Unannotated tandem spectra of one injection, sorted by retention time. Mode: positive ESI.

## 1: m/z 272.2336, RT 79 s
```text
[100.0739, 188]
[101.0802, 120]
[116.0634, 112]
[121.0685, 136]
[128.1400, 104]
[157.0948, 112]
[208.0946, 164]
[243.1696, 160]
[244.1787, 160]
[272.2317, 1000]
```

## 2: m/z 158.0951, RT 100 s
```text
[125.0023, 105]
[130.0605, 55]
[132.0885, 53]
[134.9985, 53]
[136.0284, 46]
[141.0743, 42]
[142.0628, 90]
[143.0729, 401]
[144.0377, 59]
[158.0969, 1000]
```

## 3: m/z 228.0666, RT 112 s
```text
[84.0894, 145]
[86.0916, 134]
[165.1729, 141]
[176.1022, 130]
[181.1343, 123]
[209.1578, 123]
[221.1015, 130]
[224.8563, 138]
[226.1100, 138]
[228.0680, 1000]
```

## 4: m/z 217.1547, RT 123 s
```text
[118.0882, 249]
[139.0248, 186]
[158.9893, 149]
[171.1458, 181]
[181.1058, 113]
[182.0111, 109]
[182.1163, 136]
[193.1379, 136]
[205.1311, 140]
[217.1527, 1000]
```

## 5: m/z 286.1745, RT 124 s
```text
[76.0259, 119]
[86.0934, 188]
[86.1064, 188]
[116.0723, 1000]
[128.1064, 227]
[130.1214, 115]
[143.1208, 473]
[171.1140, 127]
[249.1668, 108]
[278.1218, 115]
```

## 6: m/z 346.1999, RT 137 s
```text
[84.0783, 321]
[86.0991, 396]
[89.0603, 1000]
[133.0827, 363]
[152.0844, 307]
[177.1134, 311]
[187.1106, 410]
[201.1240, 434]
[329.1229, 453]
[331.1336, 283]
```

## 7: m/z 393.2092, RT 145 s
```text
[81.0377, 140]
[84.0812, 148]
[86.0960, 178]
[116.0702, 188]
[120.0759, 124]
[136.0798, 160]
[161.0619, 110]
[332.1392, 108]
[391.1815, 134]
[393.2099, 1000]
```

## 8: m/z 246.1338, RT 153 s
```text
[84.0454, 155]
[99.0792, 258]
[102.0569, 139]
[118.0596, 44]
[128.1088, 91]
[130.0499, 577]
[131.0527, 71]
[148.0600, 1000]
[149.0606, 125]
[246.1339, 66]
```

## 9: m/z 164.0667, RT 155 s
```text
[118.0540, 51]
[122.0735, 22]
[123.0475, 30]
[124.0540, 31]
[129.0324, 24]
[130.0535, 55]
[131.0588, 42]
[138.0710, 36]
[139.0595, 40]
[164.0670, 1000]
```

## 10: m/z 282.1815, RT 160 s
```text
[86.0975, 56]
[107.0503, 36]
[110.0706, 688]
[111.0748, 44]
[156.0769, 767]
[157.0788, 44]
[236.1730, 191]
[237.1782, 36]
[264.1679, 78]
[282.1800, 1000]
```

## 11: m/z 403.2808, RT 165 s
```text
[86.0964, 1000]
[132.1011, 713]
[133.1045, 198]
[156.1371, 725]
[157.1143, 82]
[157.1404, 83]
[184.1353, 328]
[199.0906, 76]
[202.1441, 678]
[203.1476, 175]
```

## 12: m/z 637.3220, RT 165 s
```text
[137.0444, 120]
[163.0742, 102]
[211.1193, 181]
[269.1288, 278]
[285.1574, 125]
[343.1662, 672]
[344.1730, 1000]
[345.1723, 201]
[635.3098, 122]
[637.3270, 834]
```

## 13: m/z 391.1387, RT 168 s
```text
[168.0647, 109]
[213.0548, 106]
[239.0640, 131]
[271.0966, 478]
[281.0787, 382]
[285.1133, 104]
[313.1096, 662]
[355.1194, 1000]
[356.1204, 520]
[375.1779, 120]
```

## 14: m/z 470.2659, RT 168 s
```text
[95.0577, 43]
[110.0722, 214]
[111.0745, 52]
[156.0751, 96]
[166.0853, 42]
[344.1728, 41]
[345.1770, 50]
[346.1873, 41]
[468.3076, 1000]
[470.2619, 186]
```

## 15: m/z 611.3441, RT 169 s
```text
[196.0959, 421]
[211.1247, 475]
[285.1620, 542]
[295.1611, 475]
[301.1556, 375]
[343.1621, 638]
[344.1718, 858]
[468.2464, 629]
[593.3315, 971]
[611.3492, 1000]
```

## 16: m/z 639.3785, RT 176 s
```text
[126.0898, 185]
[301.1560, 311]
[343.1601, 194]
[344.1729, 439]
[468.2466, 565]
[469.2518, 221]
[591.3055, 166]
[592.3079, 166]
[593.3366, 1000]
[594.3320, 313]
```

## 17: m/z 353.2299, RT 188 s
```text
[93.0647, 159]
[125.0738, 137]
[174.1441, 190]
[207.9916, 142]
[214.0992, 159]
[245.1466, 133]
[257.0524, 146]
[316.2148, 159]
[333.2577, 181]
[353.2316, 1000]
```

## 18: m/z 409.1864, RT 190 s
```text
[123.0423, 340]
[135.0507, 240]
[221.0457, 1000]
[235.0584, 354]
[249.0420, 649]
[267.0487, 358]
[305.1013, 562]
[323.1220, 250]
[353.2441, 306]
[371.2509, 288]
```

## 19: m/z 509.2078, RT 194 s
```text
[120.0819, 204]
[168.0807, 89]
[201.0799, 71]
[227.0720, 73]
[246.1298, 658]
[247.1300, 87]
[272.1445, 131]
[273.1475, 113]
[463.1870, 75]
[509.2104, 1000]
```

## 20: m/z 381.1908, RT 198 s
```text
[243.1035, 826]
[252.0563, 410]
[258.1277, 681]
[266.0705, 652]
[267.0789, 974]
[280.0928, 568]
[281.0944, 665]
[282.1002, 536]
[283.1039, 342]
[337.1086, 1000]
```

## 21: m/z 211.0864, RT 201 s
```text
[79.0535, 61]
[95.0871, 72]
[97.9982, 65]
[140.0421, 106]
[159.1137, 49]
[166.0977, 65]
[167.0571, 80]
[169.0753, 80]
[193.0706, 145]
[211.0847, 1000]
```

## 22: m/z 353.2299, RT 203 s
```text
[95.0858, 104]
[209.1090, 109]
[233.1626, 113]
[241.1062, 117]
[247.1325, 130]
[255.0989, 122]
[267.0341, 130]
[351.1778, 174]
[351.2092, 235]
[353.2271, 1000]
```

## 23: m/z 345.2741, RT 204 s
```text
[135.0610, 54]
[151.0753, 56]
[203.0830, 88]
[226.2156, 1000]
[227.2256, 139]
[240.0503, 56]
[251.1480, 56]
[289.1468, 56]
[313.1510, 56]
[345.2707, 384]
```

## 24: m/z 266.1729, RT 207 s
```text
[125.0025, 75]
[131.0480, 104]
[149.0655, 90]
[179.0371, 72]
[194.1618, 65]
[199.1333, 79]
[242.1369, 129]
[243.1003, 93]
[254.1172, 79]
[266.1745, 1000]
```

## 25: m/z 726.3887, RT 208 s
```text
[309.1191, 178]
[314.1687, 150]
[328.1441, 131]
[343.1690, 165]
[344.1791, 314]
[416.1990, 250]
[541.2881, 423]
[599.2848, 169]
[724.3785, 132]
[726.3848, 1000]
```

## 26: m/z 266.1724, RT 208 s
```text
[95.0881, 124]
[119.0847, 116]
[123.0359, 135]
[128.0692, 124]
[154.0835, 116]
[161.1327, 143]
[192.8570, 143]
[224.1315, 219]
[242.1359, 127]
[266.1761, 1000]
```

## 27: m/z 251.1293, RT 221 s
```text
[135.0522, 98]
[139.0626, 98]
[140.0411, 70]
[153.0540, 237]
[159.1228, 79]
[163.1105, 85]
[209.1173, 1000]
[210.1177, 215]
[222.9684, 82]
[251.1286, 120]
```

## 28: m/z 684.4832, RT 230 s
```text
[120.0799, 1000]
[121.0839, 113]
[127.1098, 42]
[149.0588, 31]
[166.0860, 870]
[167.0921, 53]
[246.1794, 20]
[274.1832, 35]
[292.1907, 646]
[293.1932, 100]
```

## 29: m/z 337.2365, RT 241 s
```text
[107.0827, 57]
[109.0608, 113]
[134.0842, 54]
[161.1375, 57]
[259.1768, 68]
[272.2115, 60]
[313.1973, 60]
[320.1914, 83]
[335.1818, 57]
[337.2339, 1000]
```

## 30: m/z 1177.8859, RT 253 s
```text
[215.1787, 41]
[247.1694, 35]
[339.2684, 75]
[357.2790, 1000]
[358.2821, 242]
[359.2861, 33]
[375.2894, 96]
[785.5934, 354]
[786.5971, 171]
[787.5991, 34]
```

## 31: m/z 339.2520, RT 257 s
```text
[82.0735, 104]
[84.0807, 97]
[182.9893, 71]
[253.1784, 86]
[284.1048, 126]
[288.1474, 89]
[323.2561, 71]
[337.0274, 93]
[337.1554, 82]
[339.2513, 1000]
```

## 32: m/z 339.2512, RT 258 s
```text
[231.0938, 80]
[243.1393, 71]
[248.1233, 77]
[265.0215, 100]
[265.1359, 283]
[267.1376, 80]
[305.7290, 97]
[337.1077, 171]
[337.2336, 157]
[339.2525, 1000]
```

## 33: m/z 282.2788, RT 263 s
```text
[110.1048, 76]
[114.0888, 70]
[119.0846, 78]
[121.1015, 81]
[144.1082, 76]
[227.1028, 81]
[243.7843, 119]
[264.2733, 132]
[266.2529, 86]
[282.2755, 1000]
```

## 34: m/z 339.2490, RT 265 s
```text
[105.0697, 128]
[124.1308, 140]
[171.0802, 140]
[197.9661, 111]
[202.9662, 111]
[217.0737, 106]
[253.1095, 157]
[320.2370, 128]
[337.2292, 115]
[339.2463, 1000]
```

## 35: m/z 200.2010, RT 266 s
```text
[94.0768, 57]
[98.9800, 80]
[116.1097, 92]
[116.9871, 69]
[118.9396, 89]
[133.0403, 69]
[188.1236, 72]
[194.0293, 66]
[196.1282, 69]
[200.1985, 1000]
```

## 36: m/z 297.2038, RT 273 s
```text
[96.0900, 98]
[110.9753, 79]
[121.0318, 67]
[122.0328, 115]
[123.0415, 77]
[196.1041, 79]
[204.1127, 129]
[223.0611, 69]
[278.1701, 165]
[297.2058, 1000]
```

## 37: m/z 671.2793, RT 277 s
```text
[202.0864, 102]
[205.1009, 117]
[229.1031, 188]
[234.1259, 195]
[294.1487, 1000]
[350.1421, 290]
[414.1499, 85]
[593.2496, 88]
[611.2545, 198]
[671.2832, 282]
```

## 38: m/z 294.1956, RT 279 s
```text
[121.0349, 276]
[131.0015, 321]
[149.0113, 646]
[167.0209, 260]
[183.1758, 663]
[203.1106, 1000]
[223.0474, 552]
[257.2087, 630]
[275.1512, 923]
[294.1935, 718]
```

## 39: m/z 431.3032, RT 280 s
```text
[79.0538, 82]
[137.0918, 80]
[149.0120, 237]
[174.9989, 75]
[203.1028, 94]
[275.1553, 407]
[294.1939, 1000]
[294.6958, 116]
[303.2036, 148]
[404.7475, 97]
```

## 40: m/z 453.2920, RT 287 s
```text
[181.1018, 51]
[201.1619, 56]
[203.1411, 59]
[211.0897, 54]
[229.0511, 48]
[231.1702, 62]
[368.2856, 52]
[391.2814, 66]
[419.3217, 49]
[453.2927, 1000]
```

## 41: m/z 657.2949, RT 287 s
```text
[115.0510, 204]
[155.0092, 418]
[234.1315, 260]
[294.1495, 1000]
[295.1446, 214]
[318.1456, 290]
[336.1582, 668]
[597.2711, 401]
[640.2767, 211]
[657.3044, 812]
```

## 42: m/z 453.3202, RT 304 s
```text
[93.0665, 55]
[115.0362, 89]
[131.0801, 59]
[149.1304, 72]
[150.1302, 63]
[227.1288, 68]
[243.2183, 57]
[357.2759, 95]
[397.2597, 79]
[453.3167, 1000]
```

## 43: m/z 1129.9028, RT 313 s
```text
[149.1316, 370]
[191.1432, 125]
[195.1380, 127]
[203.1777, 147]
[217.2026, 125]
[341.2838, 162]
[359.2963, 1000]
[360.2953, 525]
[736.5971, 120]
[753.5991, 150]
```

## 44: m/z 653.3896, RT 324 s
```text
[82.0722, 33]
[115.0510, 50]
[199.1005, 37]
[270.1236, 38]
[294.1480, 33]
[317.1355, 34]
[485.1025, 38]
[595.3945, 71]
[596.3771, 85]
[653.3855, 1000]
```

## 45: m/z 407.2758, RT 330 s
```text
[83.0507, 93]
[113.9462, 96]
[154.0267, 99]
[159.1203, 90]
[165.0553, 102]
[251.0724, 96]
[276.0249, 87]
[299.6968, 63]
[405.2593, 81]
[407.2815, 1000]
```

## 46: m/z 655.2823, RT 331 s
```text
[91.0552, 132]
[115.0559, 121]
[231.1198, 144]
[270.1297, 163]
[294.1501, 812]
[295.1501, 171]
[316.1356, 173]
[637.2689, 1000]
[638.2709, 577]
[639.2766, 186]
```

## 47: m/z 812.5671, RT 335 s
```text
[151.1428, 34]
[266.2887, 69]
[308.3000, 68]
[326.3045, 106]
[340.3098, 45]
[483.3052, 44]
[534.5297, 134]
[552.5396, 1000]
[553.5386, 384]
[554.5483, 88]
```

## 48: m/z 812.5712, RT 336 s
```text
[266.2810, 46]
[284.3031, 35]
[308.2918, 113]
[309.3001, 36]
[326.3044, 83]
[534.5197, 123]
[535.5356, 39]
[552.5371, 1000]
[553.5408, 299]
[554.5482, 78]
```

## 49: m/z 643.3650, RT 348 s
```text
[81.0735, 166]
[103.1219, 139]
[209.0812, 126]
[227.1785, 130]
[413.2676, 771]
[414.2619, 368]
[422.7979, 135]
[625.3551, 130]
[625.5126, 157]
[643.3594, 1000]
```

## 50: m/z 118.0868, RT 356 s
```text
[114.5221, 100]
[114.9757, 166]
[118.0861, 1000]
```

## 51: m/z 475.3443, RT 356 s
```text
[125.0910, 213]
[147.1194, 366]
[157.1019, 302]
[193.1291, 247]
[259.1765, 255]
[309.2583, 660]
[310.2679, 226]
[337.2513, 519]
[355.2685, 1000]
[356.2598, 217]
```

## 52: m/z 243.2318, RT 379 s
```text
[85.1019, 342]
[90.9458, 103]
[109.0951, 113]
[125.1031, 103]
[139.1143, 116]
[153.1286, 88]
[173.1509, 166]
[195.1719, 97]
[205.1977, 169]
[243.2294, 1000]
```

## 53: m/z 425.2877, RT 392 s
```text
[120.0770, 74]
[149.1307, 60]
[166.0841, 46]
[177.1261, 65]
[181.0805, 29]
[238.1179, 46]
[259.2386, 55]
[389.1812, 55]
[391.1563, 53]
[425.2884, 1000]
```

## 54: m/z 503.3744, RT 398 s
```text
[149.1361, 107]
[309.2585, 506]
[319.2397, 81]
[337.2521, 433]
[355.2630, 1000]
[356.2648, 343]
[357.2733, 90]
[373.2736, 147]
[485.3744, 71]
[501.2603, 90]
```

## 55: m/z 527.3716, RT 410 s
```text
[81.0632, 35]
[151.1624, 34]
[251.1525, 30]
[280.2625, 26]
[281.2719, 29]
[358.2961, 26]
[397.2715, 246]
[398.2736, 32]
[525.2850, 28]
[527.3691, 1000]
```

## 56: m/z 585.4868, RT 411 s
```text
[122.0708, 66]
[168.0577, 71]
[193.0792, 66]
[209.0796, 106]
[228.0659, 87]
[305.2503, 63]
[359.2094, 69]
[430.1168, 61]
[448.7754, 66]
[585.4835, 1000]
```

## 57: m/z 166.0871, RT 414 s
```text
[81.0361, 113]
[120.0821, 1000]
[121.0819, 196]
[124.0985, 68]
[125.0745, 45]
[131.0493, 96]
[166.0877, 878]
```

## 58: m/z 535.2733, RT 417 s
```text
[356.2616, 137]
[376.1780, 102]
[405.2098, 129]
[419.2266, 148]
[420.2312, 126]
[433.2010, 120]
[435.2525, 198]
[447.2164, 207]
[448.2246, 146]
[535.2699, 1000]
```

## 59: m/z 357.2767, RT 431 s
```text
[91.0549, 60]
[119.0886, 143]
[149.1301, 83]
[163.1490, 150]
[164.0424, 58]
[175.1436, 69]
[177.0867, 60]
[203.1794, 64]
[221.1523, 62]
[357.2769, 1000]
```

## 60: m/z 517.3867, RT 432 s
```text
[145.0982, 57]
[241.1629, 93]
[309.2562, 414]
[310.2630, 158]
[337.2515, 160]
[338.2649, 61]
[355.2639, 1000]
[356.2642, 178]
[373.2769, 67]
[499.3797, 113]
```

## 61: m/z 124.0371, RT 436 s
```text
[123.0803, 196]
[123.0940, 257]
[124.0203, 68]
[124.0416, 294]
[124.0875, 1000]
```

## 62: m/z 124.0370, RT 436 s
```text
[102.0344, 254]
[115.9369, 127]
[124.0376, 1000]
```

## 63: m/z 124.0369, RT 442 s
```text
[123.0191, 90]
[123.0908, 124]
[124.0389, 150]
[124.0875, 1000]
```

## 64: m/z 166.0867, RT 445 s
```text
[83.0566, 61]
[103.0525, 48]
[120.0798, 1000]
[120.1064, 31]
[124.0335, 51]
[124.0848, 87]
[149.0557, 39]
[150.0655, 68]
[166.0901, 184]
```

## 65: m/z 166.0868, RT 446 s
```text
[107.0589, 57]
[120.0817, 1000]
[124.0775, 143]
[137.0912, 48]
```

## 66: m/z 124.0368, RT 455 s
```text
[83.0587, 153]
[124.0367, 1000]
```

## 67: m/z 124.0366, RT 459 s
```text
[118.9617, 106]
[124.0381, 1000]
```

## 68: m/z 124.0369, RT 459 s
```text
[83.0117, 82]
[124.0361, 1000]
```

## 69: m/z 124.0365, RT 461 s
```text
[123.1014, 47]
[124.0363, 212]
[124.0883, 1000]
```

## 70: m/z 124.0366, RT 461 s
```text
[112.0391, 1000]
```

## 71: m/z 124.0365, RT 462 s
```text
[123.0806, 141]
[123.1023, 68]
[124.0364, 387]
[124.0862, 1000]
```

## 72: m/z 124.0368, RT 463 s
```text
[109.6644, 357]
[124.0375, 1000]
```

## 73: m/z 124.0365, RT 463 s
```text
[83.0573, 155]
[119.0166, 139]
[124.0394, 1000]
```

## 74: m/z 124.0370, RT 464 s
```text
[84.0486, 362]
[124.0409, 1000]
```

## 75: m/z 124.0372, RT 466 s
```text
[123.0782, 115]
[124.0378, 496]
[124.0860, 1000]
[124.1648, 44]
```

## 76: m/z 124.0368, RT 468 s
```text
[101.9365, 519]
[124.0380, 1000]
```

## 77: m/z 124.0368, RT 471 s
```text
[83.0614, 230]
[124.0373, 1000]
```

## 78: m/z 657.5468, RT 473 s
```text
[145.1017, 113]
[245.1570, 121]
[309.2580, 263]
[310.2612, 174]
[337.2555, 219]
[338.2523, 99]
[355.2635, 1000]
[356.2676, 163]
[373.2743, 91]
[639.5322, 97]
```

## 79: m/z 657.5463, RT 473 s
```text
[145.0997, 73]
[147.1199, 55]
[245.1499, 93]
[309.2588, 217]
[310.2583, 69]
[337.2501, 210]
[355.2628, 1000]
[356.2659, 226]
[373.2755, 97]
[639.5363, 57]
```

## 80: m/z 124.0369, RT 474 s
```text
[123.0568, 57]
[123.0747, 43]
[123.0899, 76]
[123.9615, 45]
[124.0365, 174]
[124.0870, 1000]
```

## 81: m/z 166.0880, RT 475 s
```text
[120.0799, 1000]
[121.9148, 46]
[149.0791, 79]
[166.0864, 365]
```

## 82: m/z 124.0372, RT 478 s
```text
[116.9672, 246]
[124.0367, 1000]
```

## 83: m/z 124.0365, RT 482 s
```text
[83.0613, 168]
[124.0384, 1000]
```

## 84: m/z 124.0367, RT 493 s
```text
[83.0615, 266]
[124.0342, 1000]
```

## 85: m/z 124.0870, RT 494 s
```text
[84.0431, 36]
[124.0868, 1000]
```

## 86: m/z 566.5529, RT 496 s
```text
[204.1047, 54]
[236.2341, 56]
[252.2631, 67]
[264.2697, 1000]
[265.2742, 151]
[280.2998, 77]
[282.2763, 186]
[530.5250, 71]
[548.5411, 357]
[549.5508, 141]
```

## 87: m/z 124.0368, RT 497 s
```text
[83.0605, 1000]
[124.0348, 926]
```

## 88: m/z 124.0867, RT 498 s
```text
[123.0546, 21]
[123.0918, 81]
[124.0364, 117]
[124.0872, 1000]
```

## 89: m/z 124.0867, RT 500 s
```text
[123.0531, 31]
[123.0890, 65]
[124.0378, 159]
[124.0870, 1000]
```

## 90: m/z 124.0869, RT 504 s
```text
[123.0905, 100]
[124.0352, 69]
[124.0871, 1000]
```

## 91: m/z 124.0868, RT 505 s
```text
[83.0589, 105]
[124.0875, 1000]
```

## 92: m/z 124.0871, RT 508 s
```text
[107.0646, 64]
[124.0876, 1000]
```

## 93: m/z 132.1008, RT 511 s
```text
[86.0400, 28]
[86.0968, 1000]
[97.0116, 82]
[101.0108, 36]
[106.0143, 161]
[111.0223, 35]
[112.0165, 44]
[120.0242, 32]
[121.0200, 55]
[132.1010, 428]
```

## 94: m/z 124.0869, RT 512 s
```text
[94.0269, 27]
[124.0857, 1000]
```

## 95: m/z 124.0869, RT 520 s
```text
[83.0605, 37]
[124.0868, 1000]
```

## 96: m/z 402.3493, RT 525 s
```text
[95.0418, 75]
[121.0612, 114]
[137.0647, 226]
[138.0627, 139]
[150.0657, 123]
[162.0790, 84]
[177.0911, 241]
[192.1172, 78]
[275.1279, 84]
[402.3497, 1000]
```

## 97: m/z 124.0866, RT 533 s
```text
[83.0611, 97]
[124.0862, 1000]
```

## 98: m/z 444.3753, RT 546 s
```text
[119.0836, 152]
[121.0985, 174]
[155.0860, 165]
[156.0914, 170]
[169.1028, 192]
[173.1334, 156]
[223.1423, 214]
[353.3218, 143]
[429.3490, 290]
[444.3768, 1000]
```

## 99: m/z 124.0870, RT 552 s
```text
[84.0422, 116]
[124.0873, 1000]
```

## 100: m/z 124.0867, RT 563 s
```text
[83.0597, 51]
[124.0875, 1000]
```

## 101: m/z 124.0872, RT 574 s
```text
[83.0613, 26]
[124.0865, 1000]
```

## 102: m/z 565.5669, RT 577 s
```text
[265.2713, 63]
[281.2923, 179]
[282.2764, 842]
[283.2871, 170]
[299.3047, 406]
[309.3243, 198]
[310.3121, 1000]
[311.3105, 159]
[327.3395, 323]
[565.5630, 684]
```

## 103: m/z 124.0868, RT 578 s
```text
[123.0936, 114]
[124.0347, 85]
[124.0873, 1000]
```

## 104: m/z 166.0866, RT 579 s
```text
[103.0519, 50]
[120.0798, 1000]
[121.0848, 119]
[122.0298, 23]
[123.1111, 37]
[124.0860, 247]
[149.0572, 104]
[149.0770, 42]
```

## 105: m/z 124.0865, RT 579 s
```text
[123.0811, 162]
[124.0392, 51]
[124.0858, 1000]
```

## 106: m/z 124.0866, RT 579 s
```text
[123.0829, 232]
[123.7216, 91]
[124.0439, 272]
[124.0852, 1000]
[124.4547, 102]
```

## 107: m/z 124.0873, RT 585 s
```text
[83.0631, 28]
[124.0882, 1000]
```

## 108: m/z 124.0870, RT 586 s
```text
[83.0611, 27]
[124.0874, 1000]
```

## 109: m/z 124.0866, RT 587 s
```text
[84.0444, 31]
[124.0873, 1000]
```

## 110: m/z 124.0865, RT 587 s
```text
[84.0547, 60]
[124.0861, 1000]
```

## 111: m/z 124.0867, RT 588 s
```text
[123.0554, 32]
[123.0833, 118]
[124.0277, 30]
[124.0866, 1000]
```

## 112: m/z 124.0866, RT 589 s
```text
[84.0549, 46]
[124.0860, 1000]
```

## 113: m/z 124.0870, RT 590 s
```text
[83.0604, 100]
[124.0871, 1000]
```

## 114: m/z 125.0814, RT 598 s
```text
[83.0572, 123]
[84.0424, 88]
[85.0389, 53]
[107.0594, 40]
[125.0835, 1000]
```

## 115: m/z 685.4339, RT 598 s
```text
[293.2217, 57]
[311.1926, 43]
[497.2388, 43]
[664.6124, 140]
[665.4694, 46]
[665.6328, 66]
[682.4506, 38]
[682.6339, 39]
[683.6316, 50]
[685.4340, 1000]
```

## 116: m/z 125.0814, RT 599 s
```text
[83.0587, 154]
[107.0657, 53]
[125.0804, 1000]
```

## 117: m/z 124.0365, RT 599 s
```text
[107.0514, 356]
[124.0365, 1000]
```

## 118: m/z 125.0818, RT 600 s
```text
[124.0364, 109]
[124.0872, 1000]
[125.0549, 91]
[125.0807, 166]
```

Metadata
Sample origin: Homo sapiens
MS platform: maXis
Material: feces
Extract: methanol-water (1:1)
Method: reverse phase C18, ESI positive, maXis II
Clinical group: healthy
Dataset: twin study
Accession: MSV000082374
